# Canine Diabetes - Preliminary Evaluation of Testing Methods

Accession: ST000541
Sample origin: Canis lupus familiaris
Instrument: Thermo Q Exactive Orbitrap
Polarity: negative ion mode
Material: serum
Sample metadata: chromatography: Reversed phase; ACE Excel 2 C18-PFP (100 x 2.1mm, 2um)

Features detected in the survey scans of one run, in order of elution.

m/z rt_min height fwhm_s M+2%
580.3615 14.22 8.7e4 7 -
155.8656 14.22 7.7e4 49 -
194.9057 14.23 1.7e5 50 -
92.0836 14.23 5.3e4 5 -
153.8685 14.24 1.1e5 49 -
138.8906 14.24 8.2e4 50 -
383.2914 14.24 7.2e4 3 -
161.9353 14.26 9.3e4 51 -
293.1789 14.27 2.7e5 10 3
295.2276 14.27 1.3e5 3 -
174.8635 14.27 8.9e4 49 -
580.2348 14.27 6.9e4 4 -
548.2963 14.27 4.0e4 3 -
171.8314 14.29 4.4e4 36 -
162.9309 14.31 1.2e5 51 -
745.5507 14.33 1.3e5 35 -
174.8870 14.33 1.3e5 50 -
99.9254 14.34 2.6e5 20 -
256.8462 14.34 2.5e5 47 -
305.1757 14.34 1.3e5 3 -
137.8918 14.34 7.5e4 50 -
816.5297 14.34 6.2e4 31 -
257.8448 14.34 4.7e4 33 -
169.8341 14.36 9.8e4 35 -
214.8592 14.36 7.8e4 48 -
664.4244 14.36 6.4e4 3 -
252.9031 14.36 5.9e4 39 -
509.1241 14.36 5.6e4 45 -
648.3878 14.36 3.8e4 3 -
588.0764 14.37 2.2e5 3 36
829.5757 14.37 9.9e4 45 -
903.5236 14.37 5.2e4 38 -
542.0696 14.37 4.0e4 3 -
832.6014 14.38 1.7e5 51 -
159.9391 14.38 1.3e5 51 -
167.8366 14.38 7.2e4 34 -
773.5820 14.38 5.5e4 49 -
257.8580 14.38 4.9e4 50 -
290.8535 14.38 4.4e4 50 -
218.8533 14.39 2.7e5 50 -
